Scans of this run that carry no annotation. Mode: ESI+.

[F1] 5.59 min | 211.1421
84.956:3
86.089:17
87.091:4
98.057:7
127.109:3
128.046:3
149.007:3
154.070:4
155.149:4
164.103:3
166.122:6
183.153:6
185.101:3
188.961:2
211.140:100

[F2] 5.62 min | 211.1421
84.068:4
86.092:11
98.054:3
138.124:3
147.026:4
154.071:3
168.024:3
171.015:3
183.144:15
186.986:4
188.079:3
211.141:100

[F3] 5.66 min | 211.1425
86.053:5
86.086:19
98.051:6
126.122:6
138.122:21
153.064:5
154.070:4
183.153:4
187.070:7
194.969:5
211.141:100

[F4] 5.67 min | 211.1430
86.092:12
114.091:7
132.077:4
136.929:6
156.077:5
166.117:3
170.068:6
175.169:3
183.147:23
187.116:6
193.956:3
209.265:3
211.141:100

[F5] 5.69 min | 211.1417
86.089:16
98.054:5
113.063:6
114.083:4
138.121:9
154.075:5
158.032:5
169.994:7
171.010:5
182.992:6
183.144:6
194.115:4
204.950:5
207.081:4
208.053:3
211.143:100

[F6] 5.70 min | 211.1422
86.089:12
98.051:5
114.085:3
138.121:5
149.055:2
149.935:3
152.079:2
154.071:3
158.027:3
162.159:3
183.142:11
193.083:2
211.141:100

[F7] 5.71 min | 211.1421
86.088:15
87.089:12
98.052:17
102.973:7
115.081:9
122.077:7
136.070:6
166.124:4
183.147:14
194.114:6
197.131:6
200.249:9
209.078:5
211.142:100

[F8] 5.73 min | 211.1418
84.952:3
86.089:29
95.041:12
95.083:8
135.002:5
138.123:5
154.080:6
183.018:10
183.147:14
207.051:6
211.144:100

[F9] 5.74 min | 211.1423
84.953:4
86.091:13
98.055:15
109.096:6
127.088:6
131.925:4
149.937:6
154.070:9
155.144:7
165.071:4
167.022:3
172.952:3
175.107:5
183.146:12
195.140:7
206.039:5
211.142:100

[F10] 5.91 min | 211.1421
86.090:29
98.054:4
98.076:8
114.087:5
148.945:4
154.062:4
155.150:3
164.002:5
165.992:4
183.143:4
183.963:2
184.005:3
184.108:2
184.217:3
211.142:100

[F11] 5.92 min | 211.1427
82.058:9
86.089:38
98.052:16
99.057:10
100.070:6
114.084:12
137.062:9
138.119:12
150.120:12
155.072:4
170.114:9
193.097:10
194.115:6
211.141:100

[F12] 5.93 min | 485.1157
198.974:1
209.026:1
223.061:1
225.048:2
254.935:1
285.076:1
298.089:1
298.904:1
299.065:1
299.113:1
301.059:1
311.051:1
338.888:1
357.081:2
397.045:1
468.989:1
479.220:1
485.115:100

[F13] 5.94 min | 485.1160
91.051:1
192.998:1
223.058:1
225.052:1
226.068:1
251.043:1
264.913:1
282.968:1
287.142:1
289.093:1
297.077:1
300.058:1
301.055:1
302.071:1
353.876:1
357.109:1
469.720:1
485.115:100

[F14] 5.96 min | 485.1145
87.043:2
190.997:1
208.074:1
212.063:2
265.100:2
288.911:1
290.964:2
302.062:2
303.132:1
329.141:1
331.128:1
340.109:2
358.069:1
393.004:1
417.055:2
418.913:1
447.066:1
485.114:100

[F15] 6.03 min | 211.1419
86.087:6
98.052:4
114.050:4
114.085:9
129.043:3
137.101:3
138.114:4
155.970:2
156.070:6
164.999:4
183.145:13
190.974:2
201.051:2
211.142:100

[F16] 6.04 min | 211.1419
86.089:17
98.052:11
98.089:4
123.096:3
124.071:3
130.996:3
138.124:5
140.145:3
154.044:2
162.006:2
183.142:4
196.137:4
211.143:100

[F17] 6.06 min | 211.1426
86.089:48
94.054:6
98.055:33
114.085:6
134.008:10
138.121:7
151.030:5
211.142:100

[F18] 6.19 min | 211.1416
84.952:7
86.089:7
114.084:5
116.065:7
125.065:11
127.080:7
138.125:12
141.081:5
168.094:6
175.141:5
183.148:6
184.011:4
186.987:4
211.143:100

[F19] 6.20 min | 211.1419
86.053:5
86.089:5
98.055:11
138.119:4
154.072:5
186.986:5
190.009:4
196.135:6
211.144:100

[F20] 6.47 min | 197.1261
93.062:6
98.053:17
102.939:9
124.106:13
164.088:10
167.939:8
169.135:10
171.147:5
173.973:7
178.990:3
190.984:8
197.127:100

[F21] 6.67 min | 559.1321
166.095:3
199.107:1
223.066:2
224.085:3
226.047:3
227.007:2
227.066:2
237.130:2
271.034:2
301.046:2
310.988:2
327.043:2
366.995:2
373.111:4
487.728:2
495.005:2
530.094:1
559.133:100

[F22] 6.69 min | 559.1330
190.997:1
223.061:2
225.044:3
225.080:1
226.045:1
267.009:1
285.009:1
300.091:1
301.061:2
302.066:1
355.069:1
356.088:1
357.066:2
371.103:1
372.094:1
373.099:2
374.095:2
559.133:100

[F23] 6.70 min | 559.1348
223.062:1
224.058:1
225.040:2
225.068:1
226.048:1
227.043:2
269.986:1
299.071:1
300.066:1
301.072:2
355.066:1
356.068:1
357.071:3
358.068:1
371.105:1
373.106:3
374.101:1
559.134:100

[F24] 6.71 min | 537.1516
91.052:22
209.010:20
223.063:49
225.042:80
226.046:20
227.024:26
266.996:33
268.980:33
283.034:20
285.009:52
286.009:16
299.064:67
355.070:100
356.075:30
357.072:28
371.104:71
372.099:22
373.096:16

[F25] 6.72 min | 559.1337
207.033:1
223.059:3
225.060:2
227.039:2
299.060:2
300.060:2
301.070:3
301.209:1
355.071:1
356.076:1
357.070:3
358.080:2
371.101:1
373.098:4
374.100:2
375.102:1
376.095:1
559.133:100

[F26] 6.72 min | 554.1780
223.062:72
224.066:23
224.988:11
225.040:100
226.037:33
268.994:12
283.033:14
285.009:48
297.087:39
299.061:76
300.071:14
331.214:12
355.076:80
356.066:24
357.068:14
359.034:12
371.101:77
372.104:27

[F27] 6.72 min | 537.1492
167.051:23
209.010:22
223.064:72
225.042:78
226.042:16
267.003:36
282.275:14
283.027:24
285.012:18
287.015:17
299.057:36
303.021:15
355.073:100
356.073:28
359.032:16
371.103:57
371.138:14
373.084:32

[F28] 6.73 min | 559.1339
80.943:2
126.047:3
175.024:3
223.066:2
224.060:2
283.055:3
285.309:3
299.064:4
301.068:2
317.120:3
344.179:4
357.072:3
372.100:3
393.975:3
420.000:3
484.881:3
513.404:2
559.133:100

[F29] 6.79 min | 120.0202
83.928:67
97.003:83
106.010:100

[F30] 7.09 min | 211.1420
86.090:11
137.079:4
138.123:3
151.045:5
154.062:5
168.123:4
184.144:4
211.142:100

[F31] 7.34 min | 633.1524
223.066:2
224.067:2
225.037:1
226.044:4
227.040:5
286.007:2
287.023:1
299.058:2
302.053:2
303.063:2
355.070:2
356.074:2
372.104:2
373.099:7
374.062:2
374.096:2
431.093:3
633.152:100

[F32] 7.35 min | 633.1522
223.063:3
225.041:3
225.063:2
226.049:1
227.036:1
285.008:1
299.062:1
301.062:2
302.063:1
355.071:3
356.072:1
357.068:2
358.066:1
371.098:2
372.102:2
373.099:5
374.100:2
633.151:100

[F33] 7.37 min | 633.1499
223.060:2
225.058:2
226.041:1
227.026:1
286.013:1
287.007:1
299.075:2
300.061:1
301.056:2
355.071:2
356.071:1
357.070:4
371.101:2
372.096:1
373.100:3
374.094:1
431.077:1
633.149:100

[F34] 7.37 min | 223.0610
114.947:20
133.018:20
150.932:17
153.015:19
161.964:20
169.028:19
171.008:29
177.958:21
190.984:16
196.973:20
207.031:31
208.018:13
209.013:96
210.010:23
210.994:16
223.061:100

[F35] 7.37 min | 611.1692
91.050:33
149.039:22
167.056:20
223.064:62
225.042:93
226.041:26
268.978:31
270.974:24
281.057:20
285.008:58
299.059:64
300.059:31
355.073:100
356.072:30
371.099:91
372.102:44
429.083:22
445.119:23

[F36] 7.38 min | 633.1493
167.055:1
211.005:1
223.061:3
225.055:2
226.044:1
227.042:2
283.025:1
299.058:2
300.065:4
355.066:1
356.069:4
357.066:3
359.034:1
371.103:3
372.102:4
373.097:4
447.114:1
633.149:100

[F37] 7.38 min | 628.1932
223.061:55
225.042:64
227.018:17
227.043:23
266.996:27
285.008:42
297.077:23
299.065:64
300.062:17
301.063:24
355.060:68
356.071:45
357.063:32
371.103:100
372.100:18
373.098:19
429.087:16
445.116:36

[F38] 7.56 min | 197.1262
113.067:7
141.140:6
145.920:4
152.105:5
154.071:13
155.057:12
169.133:5
195.117:4
197.127:100

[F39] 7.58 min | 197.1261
98.051:13
110.078:6
124.109:7
140.105:8
141.152:11
152.104:8
153.131:10
154.067:20
155.075:8
156.975:9
169.118:4
197.127:100

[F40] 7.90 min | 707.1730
185.891:4
223.059:2
225.046:4
227.041:3
267.989:3
285.009:6
286.013:3
298.058:3
300.065:3
357.062:3
360.033:3
372.103:2
373.100:6
431.082:5
432.087:3
447.127:5
705.482:5
707.170:100

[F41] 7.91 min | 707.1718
167.051:2
223.061:3
225.042:3
226.043:2
227.042:3
297.080:3
299.061:3
300.064:3
301.054:2
355.070:3
357.066:3
359.032:2
371.106:3
372.106:3
373.099:4
431.083:2
447.120:2
707.171:100

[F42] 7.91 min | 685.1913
91.051:25
167.050:35
223.065:61
225.041:95
268.979:24
285.015:25
297.082:32
299.065:49
355.073:99
356.071:32
359.029:47
360.032:23
371.104:100
372.103:20
429.094:68
430.093:25
431.092:27
445.119:59

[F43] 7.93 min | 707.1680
223.058:3
225.038:4
227.034:3
285.012:3
286.010:2
297.081:2
298.081:2
299.074:2
301.054:2
355.076:2
356.071:2
357.069:3
371.102:4
372.100:3
373.096:5
430.090:2
445.113:2
707.169:100

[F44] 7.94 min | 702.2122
167.052:23
223.063:47
224.059:18
225.040:78
226.040:21
266.999:24
285.007:50
297.085:26
299.061:67
300.061:21
355.068:48
359.029:33
371.100:100
372.104:26
429.092:36
430.093:16
445.121:35
446.116:17

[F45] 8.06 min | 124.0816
95.043:5
106.054:10
106.068:8
118.969:5
124.082:100

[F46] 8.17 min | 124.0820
79.046:6
115.962:6
116.968:9
124.082:100

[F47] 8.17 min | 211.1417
86.085:12
164.136:9
165.985:6
171.111:8
183.151:19
196.081:12
196.818:9
211.143:100

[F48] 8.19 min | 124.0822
79.044:13
106.035:8
107.060:9
124.081:100

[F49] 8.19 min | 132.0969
86.089:48
90.940:38
92.939:26
97.004:100
106.018:64
108.006:58
109.015:97
110.085:18
115.960:29
120.016:21

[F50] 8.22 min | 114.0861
74.929:5
107.991:9
108.006:14
109.007:13
114.086:100

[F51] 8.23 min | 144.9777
86.049:8
121.961:100
122.965:7
123.957:20
124.977:6
131.954:10

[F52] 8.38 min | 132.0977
86.090:59
87.999:17
97.003:100
97.999:19
100.009:22
106.010:50
107.008:49
109.013:29
111.010:9
121.963:17
132.098:16

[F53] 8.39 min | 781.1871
149.042:4
225.042:5
284.992:4
298.086:3
299.061:12
300.062:4
301.060:4
355.066:8
356.075:6
357.074:6
371.104:12
372.107:5
373.099:8
429.086:5
445.123:4
446.118:4
447.118:5
781.189:100

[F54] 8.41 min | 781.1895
167.055:2
223.063:3
225.044:3
285.012:3
297.081:2
299.065:5
300.061:3
301.058:3
355.071:5
356.070:4
357.071:4
371.104:7
372.105:7
373.100:6
430.092:2
445.122:2
447.120:4
781.188:100

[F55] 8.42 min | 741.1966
149.043:24
167.053:50
225.039:23
226.045:9
239.094:28
281.050:11
285.009:13
299.061:100
300.062:20
301.060:16
344.976:13
355.070:16
359.029:36
360.031:11
415.037:20
416.040:9
429.089:27
503.110:18

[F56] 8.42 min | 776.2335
167.052:21
223.062:33
225.042:57
267.000:15
283.034:17
285.009:46
286.009:20
297.082:23
299.062:91
300.063:15
355.070:62
356.072:27
359.034:26
371.103:100
372.103:27
373.098:16
429.088:29
445.118:37

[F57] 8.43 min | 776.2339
167.053:17
223.062:27
225.043:38
266.998:29
281.048:24
283.030:15
285.008:42
297.086:23
299.063:61
301.056:28
355.074:66
359.031:27
361.024:13
371.100:100
372.104:18
429.093:27
445.123:41
446.121:18

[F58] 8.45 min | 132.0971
86.090:100
87.091:10
97.009:40
98.003:19
100.010:15
106.008:50
107.002:9
108.844:9
109.016:10
111.013:18
120.020:28
121.019:29
126.958:14
132.098:17

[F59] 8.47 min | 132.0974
74.930:13
86.091:100
87.093:21
87.997:32
92.040:19
92.899:10
97.003:81
104.960:13
106.009:58
111.015:26
115.955:20
120.022:19

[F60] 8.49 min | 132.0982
86.088:100
87.997:75
97.006:89
98.000:32
100.008:37
106.006:22
111.017:89
116.965:44
121.020:19
121.961:27

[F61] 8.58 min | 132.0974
86.089:100
87.096:7
87.997:18
97.002:11
98.002:7
99.001:6
101.004:10
105.986:6
106.011:14
109.015:19
110.010:17
110.986:5
111.008:9
115.012:7
115.955:9
119.018:7
120.020:8
132.098:36

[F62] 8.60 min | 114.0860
86.063:8
98.998:10
108.007:9
114.084:100

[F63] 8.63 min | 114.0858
74.933:8
89.996:22
99.001:8
99.997:18
108.007:21
114.085:100

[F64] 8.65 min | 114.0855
99.001:19
109.006:20
114.086:100

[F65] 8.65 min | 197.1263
98.053:14
123.078:5
141.015:6
142.140:9
154.074:9
169.132:6
197.127:100

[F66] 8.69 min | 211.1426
86.090:20
98.060:11
127.082:7
166.119:5
171.109:11
183.151:12
185.104:8
211.140:100

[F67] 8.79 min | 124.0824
104.048:2
124.082:100

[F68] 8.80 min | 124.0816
83.050:1
106.068:3
115.960:3
124.082:100

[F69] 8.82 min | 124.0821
83.054:4
106.057:4
124.082:100

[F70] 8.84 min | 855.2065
223.061:9
225.042:24
285.010:20
299.060:28
301.055:8
355.071:19
356.074:12
357.078:7
359.028:6
371.102:31
372.103:21
373.098:23
430.084:6
431.092:9
445.126:7
446.120:12
447.120:7
855.206:100

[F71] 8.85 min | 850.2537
167.053:20
223.063:22
225.041:61
281.051:21
283.030:18
285.010:43
299.062:75
300.068:20
355.071:73
356.073:18
359.030:32
371.103:100
372.101:36
373.094:13
429.088:24
430.092:19
445.119:30
446.119:14

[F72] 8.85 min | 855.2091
167.053:6
223.062:11
225.042:12
285.011:11
297.086:6
299.061:20
300.063:10
301.061:8
355.069:19
356.070:11
357.071:8
371.102:28
372.104:22
373.101:13
445.122:10
446.122:8
447.118:9
855.211:100

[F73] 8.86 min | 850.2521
167.052:18
223.064:27
225.043:79
266.998:13
268.977:19
283.030:20
285.009:64
286.011:21
299.061:87
355.071:69
356.075:19
359.030:30
360.029:13
371.102:100
372.105:29
429.092:18
445.122:47
446.126:16

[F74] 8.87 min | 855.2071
223.062:8
225.040:7
285.011:7
297.082:6
299.062:15
300.062:7
355.072:15
356.070:11
357.067:11
371.104:25
372.102:24
373.101:17
429.089:8
431.089:6
445.121:10
446.125:7
447.122:9
855.209:100

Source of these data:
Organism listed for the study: Homo sapiens
Instrument: maXis
Method: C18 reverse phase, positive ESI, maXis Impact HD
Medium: tryptic soy broth
Strain: Staphylococcus epidermidis NIHLM031
Material: culture supernatant
Setting: aerobic
Extract: SPE, 100% methanol elution
Dataset: HMP cultures full set
